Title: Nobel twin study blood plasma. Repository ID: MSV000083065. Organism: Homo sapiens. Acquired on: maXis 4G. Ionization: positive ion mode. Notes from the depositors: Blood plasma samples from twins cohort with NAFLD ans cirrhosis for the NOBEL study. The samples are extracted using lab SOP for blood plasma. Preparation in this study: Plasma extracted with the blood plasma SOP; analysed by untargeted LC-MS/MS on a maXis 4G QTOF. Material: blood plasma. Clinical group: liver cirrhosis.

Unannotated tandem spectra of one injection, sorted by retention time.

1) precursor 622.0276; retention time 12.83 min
(622.028,100)|(540.004,13)|(331.955,8)|(620.436,6)|(415.183,5)|
(227.955,4)|(125.989,4)|(558.021,3)|(314.057,3)|(415.965,3)|
(106.968,3)|(227.920,3)|(413.976,3)|(164.959,3)|(478.982,3)|
(170.991,3)|(619.385,3)|(139.075,3)|(170.093,3)|(215.085,3)|
(292.008,2)|(151.008,2)|(250.979,2)|(543.300,2)|(205.028,2)|
(541.034,2)|(188.990,2)|(206.968,2)|(596.950,2)|(89.060,2)|
(186.967,2)|(333.949,2)|(477.990,2)|(99.080,2)|(238.978,2)|
(248.926,2)

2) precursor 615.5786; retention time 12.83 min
(615.581,100)|(613.415,5)|(379.187,5)|(558.022,4)|(609.111,4)|
(418.989,4)|(199.095,4)|(280.824,4)|(447.310,4)|(121.099,4)|
(218.022,4)|(546.369,4)|(448.359,3)|(339.216,3)|(613.331,3)|
(344.765,3)|(526.306,3)|(531.861,3)|(612.554,3)|(225.046,3)|
(397.228,3)|(184.076,3)|(534.759,3)|(524.270,3)|(304.253,3)|
(583.844,3)|(159.037,2)|(277.155,2)|(292.896,2)|(483.870,2)|
(401.387,2)|(411.765,2)|(599.384,2)|(272.993,2)|(313.165,2)|
(282.815,2)

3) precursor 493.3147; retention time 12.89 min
(493.314,100)|(491.362,11)|(226.052,8)|(379.814,7)|(355.137,7)|
(319.819,7)|(85.100,7)|(418.140,7)|(150.059,7)|(170.825,6)|
(257.265,6)|(433.346,6)|(457.464,6)|(490.478,6)|(408.747,6)|
(162.909,5)|(419.702,5)|(255.123,5)|(267.118,5)|(489.807,5)|
(115.964,4)|(404.707,4)|(247.156,4)|(335.144,4)|(338.162,4)|
(189.864,4)|(312.795,4)|(491.301,4)|(109.101,4)|(421.169,4)|
(277.971,4)|(490.406,4)|(184.073,3)|(301.129,3)|(375.093,3)|
(432.300,3)

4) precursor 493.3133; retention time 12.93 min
(493.312,100)|(491.289,11)|(351.212,7)|(426.796,6)|(171.060,6)|
(339.154,6)|(243.027,5)|(144.995,5)|(438.513,5)|(264.261,5)|
(128.981,5)|(243.065,5)|(101.072,5)|(179.882,5)|(327.337,5)|
(361.383,5)|(452.116,4)|(471.802,4)|(269.079,4)|(360.944,4)|
(305.266,4)|(219.872,4)|(364.767,4)|(421.227,4)|(308.828,4)|
(293.284,3)|(451.187,3)|(229.045,3)|(236.952,3)|(472.046,3)|
(180.038,3)|(237.056,3)|(410.379,3)|(262.044,3)|(266.993,3)|
(381.186,3)

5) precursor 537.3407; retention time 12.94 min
(537.342,100)|(282.281,8)|(336.798,8)|(199.096,8)|(507.824,6)|
(198.864,5)|(535.247,5)|(299.314,5)|(209.088,5)|(408.778,5)|
(250.059,4)|(489.811,4)|(519.507,4)|(487.817,4)|(256.260,4)|
(284.813,4)|(535.338,4)|(202.994,4)|(289.022,4)|(453.783,4)|
(283.743,4)|(464.364,4)|(311.048,4)|(162.905,3)|(170.998,3)|
(191.146,3)|(314.099,3)|(242.198,3)|(284.231,3)|(300.044,3)|
(355.144,3)|(424.953,3)|(224.067,3)|(230.113,3)|(272.155,3)|
(296.160,3)

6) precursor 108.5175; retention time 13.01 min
(108.517,100)|(108.068,65)

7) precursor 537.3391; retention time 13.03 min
(537.340,100)|(282.286,22)|(489.809,18)|(471.805,9)|(127.035,9)|
(368.998,8)|(179.069,7)|(453.797,7)|(267.040,7)|(408.780,7)|
(336.697,7)|(333.832,6)|(381.790,6)|(271.207,6)|(287.143,6)|
(499.474,6)|(209.083,6)|(399.173,6)|(270.027,6)|(331.229,6)|
(125.058,6)|(391.281,6)|(475.401,6)|(507.815,6)|(320.812,5)|
(355.080,5)|(405.172,5)|(404.938,5)|(150.051,5)|(280.818,5)|
(190.906,5)|(285.002,5)|(289.800,5)|(193.084,5)|(261.796,5)|
(200.054,5)

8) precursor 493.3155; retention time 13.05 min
(493.311,100)|(184.076,7)|(381.800,6)|(190.119,6)|(189.010,6)|
(491.299,5)|(143.855,5)|(212.204,5)|(421.465,5)|(138.982,4)|
(469.791,4)|(477.194,4)|(166.987,4)|(318.800,4)|(349.185,4)|
(369.113,4)|(307.154,4)|(337.143,4)|(449.515,4)|(347.151,4)|
(471.804,4)|(489.801,4)|(427.301,4)|(296.225,4)|(408.653,4)|
(158.081,3)|(372.766,3)|(487.831,3)|(266.963,3)|(491.256,3)|
(424.220,3)|(466.209,3)|(490.358,3)|(365.016,3)|(121.015,3)|
(171.060,3)

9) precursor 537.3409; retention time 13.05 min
(537.339,100)|(282.277,11)|(299.306,9)|(283.289,8)|(188.062,8)|
(535.332,7)|(183.062,6)|(471.797,6)|(274.041,5)|(272.976,5)|
(519.477,5)|(497.277,5)|(165.026,4)|(269.034,4)|(403.817,4)|
(489.829,4)|(173.873,4)|(205.154,4)|(244.122,4)|(363.796,4)|
(470.103,4)|(278.781,4)|(519.411,4)|(379.244,4)|(198.118,4)|
(318.785,4)|(320.807,4)|(102.946,3)|(193.080,3)|(312.801,3)|
(473.786,3)|(155.069,3)|(285.824,3)|(397.785,3)|(522.402,3)|
(284.024,3)

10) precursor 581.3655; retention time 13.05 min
(581.365,100)|(117.963,9)|(271.155,7)|(463.341,5)|(381.278,5)|
(520.073,5)|(137.010,5)|(244.967,5)|(285.056,4)|(370.231,4)|
(344.937,4)|(155.142,4)|(308.299,4)|(80.947,4)|(249.223,4)|
(313.313,4)|(120.968,4)|(579.476,4)|(134.028,4)|(139.075,4)|
(436.190,3)|(563.374,3)|(262.102,3)|(360.752,3)|(282.278,3)|
(494.698,3)|(287.855,3)|(215.995,3)|(285.005,3)|(392.168,3)|
(463.012,3)|(579.524,3)|(386.209,3)|(436.153,3)|(481.337,3)|
(506.294,3)

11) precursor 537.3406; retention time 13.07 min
(537.340,100)|(489.807,7)|(235.995,4)|(318.204,4)|(112.118,4)|
(299.307,4)|(492.184,4)|(455.326,4)|(454.356,3)|(506.319,3)|
(507.812,3)|(144.862,3)|(221.077,3)|(373.083,3)|(403.090,3)|
(211.993,3)|(235.167,3)|(475.402,3)|(505.860,3)|(511.391,3)|
(172.113,3)|(189.072,3)|(305.847,3)|(303.137,3)|(410.180,3)|
(425.238,3)|(487.810,3)|(490.813,3)|(535.285,3)|(228.106,3)|
(520.498,3)|(253.265,2)|(309.278,2)|(331.188,2)|(276.804,2)|
(282.229,2)

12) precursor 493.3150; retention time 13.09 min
(493.314,100)|(489.806,8)|(190.903,5)|(94.935,4)|(227.132,4)|
(426.817,4)|(437.234,3)|(179.104,3)|(490.187,3)|(339.157,3)|
(489.742,3)|(340.053,3)|(137.005,3)|(237.109,3)|(310.312,3)|
(413.062,3)|(158.961,3)|(352.992,3)|(259.168,3)|(139.073,2)|
(188.876,2)|(242.882,2)|(491.201,2)|(246.009,2)|(318.790,2)|
(323.977,2)|(115.967,2)|(193.080,2)|(207.025,2)|(243.864,2)|
(381.170,2)|(471.806,2)|(123.054,2)|(156.134,2)|(296.834,2)|
(363.796,2)

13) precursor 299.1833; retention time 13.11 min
(299.183,100)|(90.976,14)|(215.895,12)|(80.050,11)|(297.101,11)|
(256.153,10)|(264.143,10)|(110.104,9)|(215.114,9)|(284.296,9)|
(297.149,9)|(253.170,9)|(158.968,8)|(254.180,8)|(280.226,6)|
(279.229,6)|(148.056,5)|(225.205,4)

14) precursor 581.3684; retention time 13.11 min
(581.372,100)|(217.015,8)|(233.181,7)|(579.339,7)|(579.273,6)|
(245.088,5)|(203.188,5)|(199.101,5)|(536.923,5)|(579.842,5)|
(307.147,5)|(191.913,5)|(155.069,4)|(212.108,4)|(328.173,4)|
(393.146,4)|(297.270,4)|(501.190,4)|(171.064,4)|(237.105,4)|
(184.059,4)|(341.309,4)|(342.157,4)|(80.948,4)|(184.889,4)|
(242.800,4)|(299.054,4)|(394.268,4)|(321.142,4)|(579.530,4)|
(170.964,3)|(324.271,3)|(189.000,3)|(209.005,3)|(369.187,3)|
(222.851,3)

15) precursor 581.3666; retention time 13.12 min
(581.365,100)|(80.949,7)|(147.963,6)|(245.082,6)|(349.168,6)|
(91.063,5)|(474.281,5)|(156.076,5)|(116.992,5)|(157.087,5)|
(396.975,5)|(536.504,5)|(323.312,5)|(578.403,5)|(211.080,5)|
(463.450,5)|(190.999,4)|(234.121,4)|(469.233,4)|(491.314,4)|
(525.296,4)|(227.051,4)|(302.012,4)|(464.899,4)|(226.113,4)|
(375.209,4)|(579.365,4)|(216.061,4)|(504.344,4)|(567.550,4)|
(307.312,3)|(369.814,3)|(174.017,3)|(412.700,3)|(485.097,3)|
(444.070,3)

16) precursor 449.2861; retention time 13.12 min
(449.291,100)|(447.271,16)|(200.099,10)|(260.216,10)|(173.001,10)|
(447.357,10)|(125.001,10)|(288.153,9)|(185.891,9)|(125.025,9)|
(156.970,8)|(353.804,8)|(208.028,8)|(333.204,8)|(312.081,8)|
(335.139,8)|(362.021,7)|(391.028,7)|(420.331,7)|(263.094,7)|
(289.127,7)|(391.809,7)|(439.322,7)|(361.021,7)|(198.083,7)|
(273.918,7)|(343.769,7)|(276.115,6)|(310.092,6)|(144.976,6)|
(155.064,6)|(405.883,6)|(213.932,6)|(446.358,5)|(447.111,5)|
(447.150,5)

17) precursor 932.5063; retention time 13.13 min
(305.981,100)|(932.507,62)|(146.980,23)|(184.070,23)|(246.910,14)|
(768.610,14)|(405.345,12)|(765.573,10)|(307.981,10)|(577.171,9)|
(790.581,9)|(794.568,8)|(529.244,8)|(104.109,8)|(255.925,8)|
(303.992,7)|(764.568,7)|(101.095,7)|(763.616,7)|(225.070,7)|
(86.097,7)|(274.903,7)|(552.201,7)|(208.043,7)|(913.508,7)|
(534.138,6)|(581.902,6)|(587.543,6)|(612.498,6)|(137.059,6)|
(929.235,6)|(86.971,6)|(481.279,6)|(604.203,6)|(265.003,6)|
(283.987,6)

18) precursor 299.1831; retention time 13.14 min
(299.183,100)|(153.098,13)|(253.174,13)|(135.044,13)|(279.237,13)|
(264.147,11)|(95.086,10)|(201.074,10)|(141.127,9)|(229.017,9)|
(235.887,9)|(238.094,8)|(229.856,7)|(184.889,6)|(256.912,6)|
(297.292,5)|(257.009,3)

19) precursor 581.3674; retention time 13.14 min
(581.365,100)|(191.909,8)|(123.058,8)|(208.910,8)|(220.864,7)|
(579.316,7)|(225.010,7)|(124.054,6)|(355.240,6)|(214.111,5)|
(375.201,5)|(300.306,5)|(315.121,5)|(543.517,5)|(254.081,5)|
(366.021,5)|(343.123,5)|(511.280,5)|(523.810,5)|(155.071,4)|
(561.534,4)|(278.802,4)|(299.144,4)|(411.233,4)|(221.230,4)|
(544.961,4)|(457.043,4)|(509.253,4)|(370.784,4)|(257.764,3)|
(579.592,3)|(478.663,3)|(499.298,3)|(518.432,3)|(464.333,3)|
(579.509,3)

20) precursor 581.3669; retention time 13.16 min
(581.366,100)|(190.903,12)|(579.491,8)|(193.092,6)|(240.882,5)|
(297.116,5)|(271.115,5)|(414.233,4)|(200.102,4)|(101.068,4)|
(127.035,4)|(115.963,4)|(250.018,4)|(523.564,4)|(127.069,4)|
(96.976,4)|(152.113,4)|(80.946,4)|(180.069,3)|(298.257,3)|
(228.930,3)|(390.771,3)|(411.199,3)|(352.807,3)|(533.289,3)|
(124.086,3)|(477.852,3)|(284.819,3)|(196.864,2)|(463.150,2)|
(468.209,2)|(578.651,2)|(379.992,2)|(386.836,2)|(408.102,2)|
(206.029,2)

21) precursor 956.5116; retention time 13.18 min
(184.073,100)|(956.508,46)|(305.980,39)|(807.575,15)|(146.983,11)|
(242.926,10)|(86.099,10)|(503.332,10)|(419.359,9)|(817.584,9)|
(623.504,9)|(713.958,9)|(81.069,9)|(784.594,8)|(954.486,8)|
(786.594,8)|(110.073,8)|(104.110,8)|(185.075,8)|(119.955,7)|
(224.057,7)|(524.791,7)|(731.454,7)|(822.518,7)|(164.923,7)|
(246.908,7)|(308.811,7)|(697.459,7)|(840.497,7)|(897.777,7)|
(226.945,6)|(302.079,6)|(409.268,6)|(735.496,6)|(355.977,6)|
(788.970,6)

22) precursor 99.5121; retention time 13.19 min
(88.004,100)|(97.010,73)|(83.996,31)|(84.994,25)|(88.089,14)

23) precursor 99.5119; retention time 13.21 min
(97.009,100)|(88.004,40)|(78.999,27)|(98.003,25)|(89.003,12)|
(93.061,10)|(79.999,10)

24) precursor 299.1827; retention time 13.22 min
(299.184,100)|(162.916,10)|(283.029,8)|(284.126,8)|(203.181,7)|
(134.036,7)|(201.072,7)|(186.125,6)|(253.910,6)|(223.165,5)|
(241.184,5)|(282.202,5)|(266.240,5)|(259.881,4)|(282.269,4)|
(157.981,4)|(149.815,3)|(275.871,2)

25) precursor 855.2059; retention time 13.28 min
(855.204,100)|(356.068,23)|(372.099,21)|(357.068,18)|(373.100,17)|
(355.073,16)|(371.102,16)|(446.121,11)|(299.062,9)|(184.073,7)|
(223.060,7)|(447.123,6)|(431.088,6)|(445.121,6)|(361.027,5)|
(267.000,5)|(297.080,5)|(374.096,5)|(448.118,5)|(86.096,5)|
(674.527,5)|(300.065,5)|(146.983,5)|(208.038,5)|(429.085,5)|
(851.674,5)|(853.545,4)|(285.010,4)|(359.035,4)|(852.677,4)|
(283.044,4)|(268.977,4)|(301.060,4)|(281.053,4)|(375.091,3)|
(673.514,3)

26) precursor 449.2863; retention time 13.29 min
(449.287,100)|(447.269,15)|(223.067,9)|(342.772,9)|(447.404,7)|
(117.052,6)|(189.008,6)|(155.990,6)|(169.033,6)|(206.877,6)|
(203.037,6)|(420.922,6)|(123.116,6)|(134.069,6)|(183.000,6)|
(124.997,6)|(424.991,5)|(125.078,5)|(125.057,5)|(142.979,5)|
(447.370,5)|(299.056,5)|(394.043,5)|(289.103,4)|(289.064,4)|
(296.900,4)|(179.014,4)|(184.073,4)|(279.154,4)|(342.020,4)|
(406.370,4)|(391.146,4)|(190.899,3)|(409.966,3)|(314.776,3)|
(336.076,3)

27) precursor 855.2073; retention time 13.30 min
(855.201,100)|(184.075,28)|(355.073,22)|(673.518,17)|(299.057,16)|
(373.105,15)|(371.106,14)|(147.067,14)|(285.006,14)|(185.079,12)|
(372.103,11)|(146.977,11)|(267.001,10)|(356.066,10)|(207.032,10)|
(86.094,10)|(225.043,9)|(431.089,8)|(301.056,8)|(357.072,8)|
(851.676,8)|(445.129,8)|(359.036,8)|(852.276,7)|(373.076,7)|
(852.667,6)|(214.156,6)|(447.116,6)|(281.050,6)|(675.548,6)|
(374.101,5)|(268.999,5)|(852.475,5)|(268.022,5)|(503.114,5)|
(300.063,5)

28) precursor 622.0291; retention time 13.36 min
(622.029,100)|(540.010,17)|(269.936,7)|(229.920,7)|(455.996,5)|
(245.942,5)|(475.993,5)|(457.976,5)|(228.909,5)|(227.925,4)|
(247.932,4)|(275.941,4)|(186.966,4)|(218.890,4)|(331.951,3)|
(187.934,3)|(212.921,3)|(558.025,3)|(620.440,3)|(329.959,3)|
(619.536,3)|(412.108,3)|(205.957,3)|(164.958,3)|(229.080,3)|
(343.801,3)|(259.129,3)|(284.811,3)|(541.015,3)|(477.990,3)|
(308.939,2)|(477.146,2)|(127.986,2)|(351.969,2)|(349.967,2)|
(138.045,2)

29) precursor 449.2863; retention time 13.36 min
(449.289,100)|(153.080,10)|(206.060,10)|(420.312,10)|(175.145,9)|
(113.072,9)|(447.288,9)|(75.041,8)|(360.027,8)|(402.896,8)|
(203.062,8)|(175.035,8)|(273.006,7)|(125.063,7)|(389.268,7)|
(135.969,7)|(287.151,7)|(184.072,7)|(138.050,6)|(151.981,6)|
(223.092,6)|(191.106,6)|(196.866,6)|(320.025,6)|(342.760,6)|
(446.384,6)|(339.172,6)|(82.946,5)|(199.005,5)|(252.116,5)|
(421.209,5)|(343.969,5)|(340.163,4)|(350.164,4)|(285.898,3)

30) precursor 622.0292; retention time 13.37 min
(622.031,100)|(269.940,10)|(289.952,10)|(232.931,8)|(393.976,6)|
(190.903,5)|(140.076,4)|(313.968,4)|(351.971,4)|(208.918,4)|
(127.007,4)|(245.935,4)|(287.951,4)|(348.967,3)|(429.466,3)|
(478.965,3)|(147.080,3)|(122.992,3)|(181.151,3)|(459.790,3)|
(540.009,3)|(565.050,3)|(252.097,3)|(411.989,3)|(477.994,3)|
(95.082,3)|(146.999,3)|(475.996,3)|(148.962,3)|(251.940,3)|
(333.952,3)|(540.072,3)|(267.120,3)|(162.953,3)|(227.933,3)|
(229.922,3)

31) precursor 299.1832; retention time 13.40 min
(299.185,100)|(253.180,14)|(218.879,11)|(165.863,10)|(275.991,10)|
(227.132,7)|(282.265,7)|(242.846,7)|(292.241,6)|(214.036,5)|
(152.088,5)|(269.121,5)|(243.139,5)|(254.090,5)|(259.208,4)|
(281.051,4)|(235.879,4)|(162.905,3)|(263.230,3)

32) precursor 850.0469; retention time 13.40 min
(808.003,100)|(184.071,52)|(850.049,32)|(808.995,21)|(319.925,17)|
(124.998,14)|(451.958,13)|(731.518,12)|(146.982,11)|(228.910,11)|
(358.932,10)|(86.097,8)|(237.959,8)|(502.337,8)|(832.481,8)|
(215.143,8)|(612.302,8)|(651.534,8)|(245.938,7)|(426.250,7)|
(452.932,7)|(848.543,7)|(289.830,7)|(780.546,7)|(675.986,7)|
(299.060,7)|(431.940,7)|(795.571,7)|(189.116,7)|(445.127,7)|
(91.978,7)|(230.934,7)|(151.947,6)|(173.993,6)|(225.935,6)|
(392.111,6)

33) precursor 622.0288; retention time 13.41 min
(622.031,100)|(540.000,17)|(227.925,10)|(267.944,7)|(393.974,7)|
(311.950,6)|(475.998,6)|(373.957,6)|(558.029,5)|(541.003,5)|
(352.938,5)|(270.004,4)|(185.953,4)|(397.224,4)|(190.900,4)|
(337.246,4)|(415.964,4)|(266.929,4)|(349.964,4)|(416.958,4)|
(125.022,4)|(126.992,4)|(133.092,4)|(170.960,4)|(292.915,4)|
(111.040,4)|(254.925,4)|(272.927,4)|(310.030,4)|(455.984,4)|
(242.144,4)|(243.119,3)|(268.926,3)|(418.129,3)|(618.947,3)|
(159.010,3)

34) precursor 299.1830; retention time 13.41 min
(299.183,100)|(253.178,10)|(257.144,5)|(233.957,5)|(198.193,5)|
(279.248,5)|(279.167,4)|(297.305,4)|(284.026,4)|(193.121,3)|
(200.099,3)|(278.970,3)|(148.047,3)|(282.285,2)|(255.135,2)|
(258.092,1)

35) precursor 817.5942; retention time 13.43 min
(184.073,100)|(813.694,10)|(817.594,9)|(185.076,7)|(814.689,7)|
(815.701,5)|(146.981,5)|(186.078,4)|(125.000,4)|(813.618,4)|
(355.072,3)|(757.515,2)|(655.562,2)|(166.067,2)|(104.107,2)|
(815.633,2)|(386.749,2)|(365.846,2)|(563.392,2)|(815.415,2)|
(299.080,2)|(574.499,2)|(703.018,2)|(116.069,1)|(206.020,1)|
(795.671,1)|(759.511,1)|(86.095,1)|(421.149,1)|(811.592,1)|
(239.107,1)|(89.126,1)|(437.194,1)|(110.984,1)|(267.222,1)|
(603.537,1)

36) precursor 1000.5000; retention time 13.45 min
(832.584,100)|(184.074,47)|(146.980,41)|(833.618,37)|(649.511,37)|
(780.538,20)|(355.075,18)|(834.583,18)|(835.621,18)|(173.069,15)|
(371.106,15)|(650.539,15)|(996.545,15)|(188.007,14)|(371.915,14)|
(591.530,14)|(247.831,13)|(373.096,13)|(747.500,13)|(831.531,13)|
(303.007,13)|(419.270,13)|(625.525,13)|(858.566,13)|(223.145,12)|
(246.948,12)|(414.229,12)|(277.113,12)|(838.609,12)|(346.997,11)|
(359.044,11)|(558.230,11)|(624.515,11)|(775.512,11)|(167.976,11)|
(627.534,11)

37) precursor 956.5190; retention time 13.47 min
(184.072,100)|(305.988,28)|(794.570,24)|(125.001,17)|(789.624,16)|
(185.070,14)|(784.573,14)|(619.535,13)|(780.564,13)|(146.980,12)|
(806.607,12)|(297.013,11)|(787.353,11)|(844.073,11)|(123.040,11)|
(503.328,11)|(752.499,11)|(907.488,11)|(789.445,10)|(223.065,10)|
(306.977,10)|(790.584,10)|(751.507,9)|(910.508,9)|(914.875,9)|
(373.935,9)|(501.289,9)|(786.601,9)|(213.057,9)|(179.003,9)|
(296.113,9)|(607.554,9)|(611.507,9)|(788.626,9)|(953.962,9)|
(317.733,8)

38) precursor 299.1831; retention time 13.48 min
(299.185,100)|(96.089,7)|(282.263,7)|(297.170,7)|(173.127,6)|
(158.012,6)|(185.158,6)|(291.197,5)|(279.226,5)|(213.111,5)|
(225.105,4)|(253.184,4)|(258.265,4)|(127.078,4)|(256.979,4)|
(141.988,4)|(158.963,4)|(254.179,3)|(229.178,3)|(283.176,3)|
(218.983,3)|(263.971,2)|(242.139,2)

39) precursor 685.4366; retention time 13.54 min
(685.435,100)|(190.901,12)|(682.722,10)|(341.023,10)|(159.068,9)|
(171.020,9)|(137.052,9)|(168.110,9)|(184.097,9)|(178.100,8)|
(271.199,8)|(162.079,8)|(569.443,8)|(184.069,8)|(192.902,8)|
(393.150,8)|(400.733,8)|(615.253,8)|(659.049,8)|(302.816,7)|
(683.623,7)|(340.203,7)|(358.812,7)|(520.474,7)|(141.012,7)|
(231.067,7)|(326.980,7)|(516.683,7)|(308.820,7)|(651.451,7)|
(368.088,6)|(623.545,6)|(335.765,6)|(619.520,6)|(357.990,6)|
(519.021,6)

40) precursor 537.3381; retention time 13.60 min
(537.345,100)|(489.811,13)|(363.800,11)|(282.283,10)|(177.102,10)|
(363.164,10)|(269.141,9)|(133.100,9)|(534.483,8)|(453.778,8)|
(164.959,8)|(198.121,7)|(278.147,7)|(325.159,7)|(291.155,7)|
(305.280,6)|(331.168,6)|(198.854,6)|(282.311,6)|(417.913,6)|
(217.083,6)|(298.273,6)|(196.881,6)|(290.790,6)|(201.864,6)|
(398.241,6)|(267.864,5)|(375.052,5)|(491.289,5)|(535.340,5)|
(207.880,5)|(471.799,5)|(489.558,5)|(497.011,5)|(107.964,5)|
(215.790,5)
